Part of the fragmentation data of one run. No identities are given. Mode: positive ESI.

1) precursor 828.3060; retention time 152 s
# MZ|RA
106.068|0.439
160.047|0.273
174.060|0.249
191.086|0.047
192.053|0.310
211.076|0.055
305.103|0.042
333.099|0.075
350.126|1.000
351.129|0.204
352.124|0.054

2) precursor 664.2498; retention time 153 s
# MZ|RA
106.068|0.846
107.071|0.073
160.047|0.469
164.056|0.060
174.059|0.448
175.062|0.044
191.086|0.048
192.053|0.632
193.057|0.081
211.077|0.114
218.032|0.041
305.104|0.098
333.099|0.106
350.126|1.000
351.129|0.196
352.125|0.051

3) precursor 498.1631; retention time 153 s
# MZ|RA
106.068|0.498
133.052|0.078
153.058|0.248
154.066|0.110
160.045|0.170
164.055|0.099
167.076|0.068
170.062|0.087
174.060|0.312
178.071|0.064
185.085|1.000
186.088|0.103
191.079|0.050
192.053|0.295
193.053|0.128
194.062|0.110
197.086|0.067
209.082|0.076
211.077|0.056
227.097|0.115
234.099|0.054
251.127|0.089
281.111|0.113
283.162|0.072
333.100|0.100
350.127|0.333
351.131|0.157
403.098|0.064

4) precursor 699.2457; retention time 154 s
# MZ|RA
106.068|0.808
107.071|0.077
160.047|0.500
164.058|0.073
174.060|0.483
175.063|0.050
191.087|0.055
192.053|0.592
193.057|0.082
211.078|0.102
305.104|0.072
333.100|0.112
350.127|1.000
351.130|0.179
352.126|0.066

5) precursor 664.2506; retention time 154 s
# MZ|RA
106.068|0.916
107.071|0.075
160.048|0.485
164.057|0.083
174.060|0.469
175.064|0.056
191.087|0.053
192.053|0.637
193.057|0.086
211.077|0.121
305.104|0.083
333.101|0.094
350.127|1.000
351.130|0.183
352.125|0.049

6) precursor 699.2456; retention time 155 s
# MZ|RA
106.068|1.000
107.071|0.086
114.003|0.046
160.047|0.516
161.049|0.045
164.058|0.087
174.060|0.535
175.063|0.043
191.087|0.060
192.053|0.728
193.058|0.095
211.077|0.118
218.032|0.043
305.104|0.094
333.099|0.108
350.127|0.916
351.129|0.161
352.125|0.053

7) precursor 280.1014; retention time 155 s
# MZ|RA
92.052|0.347
93.057|0.044
95.063|0.042
108.047|0.580
109.050|0.044
110.063|0.054
122.075|0.076
124.090|1.000
125.093|0.091
156.016|0.506
157.019|0.043
186.039|0.151
204.049|0.648
205.053|0.059
213.119|0.208

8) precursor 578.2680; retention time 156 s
# MZ|RA
106.068|0.737
107.071|0.054
160.047|0.381
164.057|0.062
174.060|0.395
175.062|0.045
192.053|0.522
193.057|0.055
211.078|0.090
301.081|1.000
302.084|0.129
303.080|0.045
305.105|0.054
333.099|0.085
350.126|0.608
351.129|0.116

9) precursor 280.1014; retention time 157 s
# MZ|RA
92.052|0.368
108.047|0.594
109.050|0.045
110.063|0.055
122.074|0.084
124.090|1.000
125.092|0.084
156.015|0.469
157.018|0.046
186.038|0.139
204.049|0.605
205.051|0.051
213.119|0.187

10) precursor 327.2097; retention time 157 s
# MZ|RA
72.083|0.056
89.062|1.000
105.035|0.090
116.072|0.168
133.089|0.320
150.042|0.053
177.118|0.049
183.117|0.229
191.066|0.052
205.134|0.061
217.076|0.064
221.130|0.070
231.058|0.049
239.143|0.066
243.055|0.044
261.072|0.102
307.164|0.084
308.161|0.050
309.187|0.065
325.170|0.115

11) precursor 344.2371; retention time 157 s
# MZ|RA
89.062|0.834
90.065|0.061
105.036|1.000
106.037|0.045
107.075|0.049
133.089|0.664
163.080|0.866
164.083|0.147
177.117|0.165
185.084|0.051
283.182|0.063
327.210|0.118

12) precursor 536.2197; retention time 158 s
# MZ|RA
106.068|1.000
107.070|0.103
114.003|0.078
160.047|0.546
161.049|0.044
164.058|0.113
165.070|0.048
174.060|0.522
192.053|0.730
193.058|0.099
211.076|0.118
261.074|0.045
305.103|0.066
333.099|0.099
350.127|0.655
351.130|0.156

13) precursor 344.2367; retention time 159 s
# MZ|RA
89.060|0.114
105.036|0.964
106.039|0.098
133.089|0.096
163.080|1.000
164.081|0.110
181.056|0.048
261.073|0.046

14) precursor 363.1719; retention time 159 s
# MZ|RA
105.037|0.068
106.040|0.016
123.047|0.016
149.066|0.019
157.105|0.015
163.078|0.018
164.082|0.017
199.072|0.018
217.056|0.012
217.080|0.015
225.053|0.013
243.058|0.014
261.073|0.026
305.165|0.291
306.171|0.034
363.172|1.000

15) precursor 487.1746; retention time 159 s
# MZ|RA
209.084|0.391
210.086|0.044
301.081|1.000
302.084|0.137
303.078|0.050

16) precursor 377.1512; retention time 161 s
# MZ|RA
105.037|0.047
149.063|0.144
209.085|0.044
261.136|0.055
319.144|0.578
320.150|0.087
377.151|1.000

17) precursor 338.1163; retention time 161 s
# MZ|RA
105.036|0.417
160.075|0.184
215.031|0.173
233.078|0.200
261.067|0.186
338.118|1.000

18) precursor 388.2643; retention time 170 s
# MZ|RA
87.047|0.059
89.062|1.000
133.089|0.856
134.093|0.053
177.117|0.257
371.238|0.140

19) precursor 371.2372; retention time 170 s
# MZ|RA
87.046|0.085
89.062|1.000
90.065|0.050
99.047|0.050
133.088|0.597
149.065|0.085
177.097|0.045
177.117|0.103

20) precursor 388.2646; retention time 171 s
# MZ|RA
81.072|0.072
89.062|1.000
103.041|0.156
105.072|0.073
107.086|0.074
119.090|0.049
123.082|0.045
133.090|0.568
135.119|0.044
137.100|0.250
147.089|0.044
147.122|0.053
149.061|0.057
149.101|0.067
149.137|0.042
151.117|0.086
153.095|0.042
157.106|0.046
160.048|0.046
161.136|0.056
169.126|0.097
177.117|0.143
181.044|0.041
209.157|0.045
233.081|0.062
371.239|0.043
386.175|0.043

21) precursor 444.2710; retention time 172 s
# MZ|RA
85.031|0.152
87.047|0.130
107.087|0.080
135.083|0.120
144.106|0.107
149.064|0.078
149.103|0.092
151.080|0.140
175.119|0.083
177.095|0.128
187.116|0.105
189.095|0.084
193.090|0.106
197.122|0.077
219.143|0.092
221.123|0.191
229.130|0.156
233.083|0.309
234.088|0.093
247.140|0.358
248.143|0.093
265.149|0.667
266.155|0.148
269.196|0.096
347.231|0.286
396.271|0.119
442.283|0.409
444.273|1.000

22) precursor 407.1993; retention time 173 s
# MZ|RA
105.036|0.022
121.101|0.019
144.102|0.019
145.104|0.022
149.066|0.041
150.067|0.019
151.042|0.022
167.071|0.027
211.108|0.019
251.133|0.019
349.151|0.028
349.193|0.280
350.195|0.040
407.200|1.000

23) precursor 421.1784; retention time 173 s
# MZ|RA
178.093|0.043
180.997|0.058
181.056|0.018
255.119|0.021
269.103|0.018
305.165|0.072
363.171|0.424
364.176|0.065
418.284|0.024
419.291|0.022
421.179|1.000

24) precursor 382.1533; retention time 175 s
# MZ|RA
87.030|0.142
91.057|0.175
106.067|0.984
114.039|0.296
118.067|0.268
127.054|0.430
145.079|0.122
146.064|0.276
160.047|1.000
173.075|0.531
178.091|0.923
185.073|0.134
186.062|0.120
187.058|0.460
200.042|0.353
201.071|0.672
206.087|0.217
213.070|0.190
216.071|0.217
219.084|0.136
233.099|0.400
241.064|0.117
244.085|0.116
247.080|0.406
259.083|0.339
285.129|0.331
320.105|0.139
333.099|0.441

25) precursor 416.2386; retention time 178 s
# MZ|RA
81.072|0.053
89.062|0.250
99.046|0.049
102.093|0.058
115.042|0.086
123.120|0.340
133.089|0.255
145.053|0.078
159.069|0.301
177.117|0.059
202.112|0.455
203.117|0.044
216.129|1.000
217.132|0.090
239.132|0.045
242.146|0.085
416.239|0.245

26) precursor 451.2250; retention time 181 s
# MZ|RA
120.076|0.009
124.024|0.018
132.992|0.022
139.038|0.016
151.039|0.018
153.052|0.022
156.016|0.056
158.031|0.009
162.066|0.009
166.052|0.010
167.074|0.020
175.080|0.012
181.055|0.013
207.105|0.010
225.117|0.015
233.085|0.025
239.133|0.023
249.073|0.013
252.046|0.011
261.117|0.011
265.149|0.024
279.126|0.012
393.220|0.203
394.226|0.043
430.290|0.009
448.299|0.017
449.307|0.009
451.227|1.000

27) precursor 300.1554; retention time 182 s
# MZ|RA
183.037|0.123
184.021|0.640
185.026|0.067
186.017|0.168
212.041|0.131
227.064|1.000
228.067|0.113
229.061|0.253

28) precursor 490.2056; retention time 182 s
# MZ|RA
81.073|0.061
105.074|0.055
107.087|0.061
131.088|0.069
133.104|0.116
145.105|0.170
147.120|0.155
157.105|0.209
159.121|0.213
160.047|0.054
171.121|0.068
173.137|0.052
181.056|0.056
183.121|0.079
185.136|0.063
197.138|0.099
199.153|0.183
211.154|0.080
251.183|0.073
253.201|1.000
254.204|0.239
265.148|0.059
269.198|0.081
271.213|0.495
272.218|0.080
351.171|0.097
390.221|0.179
488.188|0.068

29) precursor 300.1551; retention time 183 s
# MZ|RA
183.037|0.130
184.021|0.670
185.025|0.113
186.017|0.172
202.114|0.048
212.040|0.106
227.064|1.000
228.068|0.111
229.061|0.284

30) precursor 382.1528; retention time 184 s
# MZ|RA
87.029|0.099
106.067|0.928
114.039|0.266
118.068|0.261
127.053|0.361
145.080|0.103
146.063|0.250
160.047|1.000
173.075|0.464
178.091|0.889
185.076|0.107
187.058|0.413
200.042|0.249
201.071|0.739
206.086|0.234
213.071|0.229
216.071|0.181
217.072|0.105
219.081|0.135
231.063|0.104
233.097|0.411
241.066|0.102
247.081|0.344
259.079|0.479
285.130|0.258
287.093|0.156
305.104|0.120
333.099|0.534

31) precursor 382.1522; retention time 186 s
# MZ|RA
87.028|0.134
91.056|0.103
106.067|1.000
114.040|0.279
118.068|0.234
127.053|0.340
145.080|0.095
146.063|0.251
160.047|0.946
173.075|0.516
178.090|0.833
185.076|0.105
187.058|0.386
200.042|0.235
201.071|0.682
206.086|0.201
213.071|0.264
216.070|0.207
217.073|0.116
219.082|0.118
231.062|0.094
233.098|0.313
247.081|0.319
259.078|0.392
285.130|0.257
287.091|0.117
305.102|0.111
333.099|0.440

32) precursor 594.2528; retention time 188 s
# MZ|RA
126.025|1.000
208.068|0.133
227.149|0.143
253.165|0.150
281.142|0.138
283.159|0.078
315.219|0.113
317.235|0.129
323.243|0.186
333.230|0.350
334.232|0.077
335.245|0.500
336.249|0.143
337.113|0.151
351.241|0.413
352.243|0.125
353.257|0.373
354.259|0.085
371.269|0.083
448.262|0.234
458.247|0.094
460.262|0.261
464.255|0.150
466.274|0.123
476.258|0.184
478.273|0.201
494.268|0.111
496.284|0.117

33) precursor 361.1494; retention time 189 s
# MZ|RA
105.036|0.258
163.079|0.395
181.054|0.198
185.112|0.061
199.090|0.071
199.128|0.168
200.099|0.176
213.109|0.198
214.113|0.086
227.125|0.163
228.094|0.079
241.103|0.119
243.115|0.043
255.121|0.425
256.122|0.049
271.115|0.046
273.131|1.000
274.134|0.140
283.115|0.309
284.121|0.055
301.126|0.394
302.129|0.045
333.155|0.083
361.147|0.112

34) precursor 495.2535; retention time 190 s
# MZ|RA
141.097|0.047
151.043|1.000
152.043|0.068
153.025|0.082
153.059|0.145
154.066|0.070
167.073|0.046
169.052|0.106
175.122|0.132
181.054|0.066
185.085|0.370
251.135|0.110
253.086|0.073
265.111|0.230
267.102|0.048
267.163|0.473
268.169|0.124
277.133|0.056
281.144|0.145
282.146|0.062
283.159|0.052
295.089|0.069
295.140|0.052
435.224|0.081
457.285|0.062
475.301|0.052
493.279|0.163
495.254|0.481

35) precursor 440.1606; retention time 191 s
# MZ|RA
106.068|0.671
107.071|0.139
114.039|0.130
118.069|0.225
146.064|0.248
160.046|1.000
166.092|0.122
173.073|0.199
181.053|0.104
185.061|0.268
187.059|0.406
200.046|0.189
201.074|0.412
202.077|0.121
213.073|0.247
219.084|0.162
231.104|0.118
233.081|0.113
236.100|0.626
259.078|0.469
264.092|0.267
281.120|0.204
287.090|0.123
289.067|0.122
291.108|0.127
305.094|0.204
307.110|0.102
333.099|0.811

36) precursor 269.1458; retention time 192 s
# MZ|RA
81.069|0.094
93.070|0.081
95.088|0.183
109.065|0.117
111.047|0.087
119.088|0.086
123.083|0.199
125.062|0.117
129.059|0.125
131.089|0.132
135.084|0.111
143.091|0.085
145.023|0.087
145.105|0.191
147.085|0.081
149.061|0.115
161.067|0.084
163.031|0.203
173.102|0.178
174.077|0.081
183.085|0.089
207.061|0.225
211.082|0.087
215.030|0.090
233.078|0.092
249.124|0.120
251.085|0.209
267.165|1.000

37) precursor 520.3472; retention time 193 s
# MZ|RA
87.045|0.041
89.062|0.682
90.066|0.046
133.090|1.000
134.092|0.077
177.117|0.349
221.145|0.076
337.115|0.044
503.319|0.141
504.322|0.045

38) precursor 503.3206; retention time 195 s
# MZ|RA
136.079|0.875
137.083|0.084
178.091|1.000
179.095|0.142
193.092|0.088
206.087|0.254
210.118|0.332
252.131|0.436
253.134|0.077

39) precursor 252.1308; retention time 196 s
# MZ|RA
91.057|0.103
119.052|0.136
136.080|1.000
137.083|0.066

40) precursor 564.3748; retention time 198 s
# MZ|RA
87.047|0.053
89.062|0.575
131.073|0.045
133.090|1.000
134.093|0.084
160.047|0.053
175.102|0.048
177.117|0.399
221.145|0.090
337.116|0.063
547.348|0.217
548.353|0.057
564.375|0.052

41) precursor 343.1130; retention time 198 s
# MZ|RA
85.030|0.048
105.036|0.458
130.126|0.042
140.050|0.147
153.059|0.074
163.080|0.399
164.083|0.044
181.055|1.000
182.058|0.069

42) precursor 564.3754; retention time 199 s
# MZ|RA
87.046|0.063
89.062|0.902
90.065|0.059
103.041|0.079
131.074|0.059
133.090|1.000
134.093|0.097
160.048|0.055
175.104|0.047
177.118|0.462
193.167|0.053
221.146|0.059
249.121|0.063
267.164|0.254
281.143|0.061
287.124|0.111
307.159|0.092
319.115|0.057
321.139|0.151
323.158|0.175
337.114|0.171
338.116|0.054
365.147|0.098
401.244|0.050
468.292|0.116
469.327|0.074
547.348|0.200
548.355|0.061

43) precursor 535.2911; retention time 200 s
# MZ|RA
109.104|0.252
119.089|0.084
133.105|0.081
135.121|0.431
136.124|0.053
137.100|0.108
149.136|0.051
151.116|0.042
151.152|0.077
175.153|0.254
176.156|0.040
193.165|0.585
194.167|0.071
211.176|1.000
212.179|0.146

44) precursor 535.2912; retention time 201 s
# MZ|RA
95.088|0.053
107.090|0.044
109.104|0.318
119.089|0.085
121.105|0.060
123.084|0.049
123.121|0.054
133.105|0.086
135.121|0.480
136.124|0.047
137.100|0.132
149.137|0.053
151.116|0.057
151.152|0.100
165.168|0.042
175.153|0.261
176.156|0.045
181.055|0.162
193.165|0.606
194.168|0.077
209.159|0.084
211.176|1.000
212.179|0.160
267.164|0.146
291.129|0.043

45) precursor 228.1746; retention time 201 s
# MZ|RA
67.057|0.120
71.050|0.107
81.072|0.205
85.069|0.129
91.057|0.137
93.073|0.265
95.052|0.157
95.089|0.301
97.067|0.435
99.047|0.122
99.083|0.137
105.036|0.184
105.073|0.232
107.088|0.323
109.068|0.242
109.104|1.000
119.089|0.184
121.104|0.331
123.084|0.618
123.121|0.184
131.090|0.224
133.105|0.409
135.084|0.120
149.064|0.124
149.138|0.226
151.116|0.884
152.121|0.133
209.161|0.115

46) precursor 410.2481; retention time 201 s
# MZ|RA
95.086|0.095
105.036|0.082
107.088|0.101
121.107|0.100
129.075|0.085
133.105|0.219
135.120|0.093
143.089|0.114
145.106|0.247
147.121|0.331
157.106|0.318
159.122|0.516
161.137|0.096
171.121|0.136
173.138|0.074
175.117|0.091
183.122|0.075
197.138|0.189
198.141|0.081
199.154|0.123
211.155|0.174
213.170|0.159
229.166|0.244
253.203|1.000
254.205|0.225
271.214|0.837
272.218|0.165
289.224|0.135

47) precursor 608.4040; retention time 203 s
# MZ|RA
87.046|0.045
89.062|0.540
131.074|0.050
133.090|1.000
134.094|0.072
175.103|0.048
177.118|0.489
178.121|0.049
221.146|0.108
267.165|0.479
268.168|0.070
365.147|0.080
575.241|0.046
591.377|0.279
592.382|0.065
608.405|0.083

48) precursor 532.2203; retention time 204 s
# MZ|RA
122.031|0.250
143.090|0.126
145.105|0.162
149.101|0.119
155.091|0.146
157.106|0.374
159.123|0.381
171.122|0.114
183.123|0.140
197.138|0.126
209.139|0.134
211.155|0.149
215.186|0.115
221.139|0.112
237.171|0.119
251.187|0.220
253.203|0.249
267.166|0.250
277.204|0.588
278.208|0.141
295.215|1.000
296.219|0.283
327.188|0.489
393.184|0.120
416.239|0.173
515.194|0.314
516.197|0.107
532.219|0.110

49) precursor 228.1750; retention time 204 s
# MZ|RA
79.057|0.146
81.073|0.177
85.067|0.125
91.057|0.180
93.072|0.248
95.051|0.158
95.088|0.372
97.068|0.320
99.047|0.142
99.083|0.176
105.073|0.412
107.089|0.360
109.067|0.208
109.105|1.000
111.082|0.125
119.088|0.158
121.105|0.231
123.084|0.843
123.121|0.154
125.100|0.217
131.090|0.176
133.106|0.398
135.085|0.150
149.137|0.353
151.117|0.920
152.121|0.127
173.138|0.117
209.161|0.143

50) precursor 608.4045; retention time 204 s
# MZ|RA
89.062|0.326
103.041|0.046
133.090|0.452
134.093|0.045
177.118|0.172
181.055|0.040
221.148|0.048
267.165|1.000
268.170|0.103
291.133|0.049
365.149|0.171
366.156|0.044
367.182|0.065
367.220|0.053
591.380|0.101
608.400|0.051

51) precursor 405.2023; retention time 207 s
# MZ|RA
133.068|0.044
161.064|0.051
163.080|0.114
167.075|1.000
168.077|0.081
181.091|0.041
193.092|0.100

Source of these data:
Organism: Homo sapiens
Mass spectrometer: maXis
Study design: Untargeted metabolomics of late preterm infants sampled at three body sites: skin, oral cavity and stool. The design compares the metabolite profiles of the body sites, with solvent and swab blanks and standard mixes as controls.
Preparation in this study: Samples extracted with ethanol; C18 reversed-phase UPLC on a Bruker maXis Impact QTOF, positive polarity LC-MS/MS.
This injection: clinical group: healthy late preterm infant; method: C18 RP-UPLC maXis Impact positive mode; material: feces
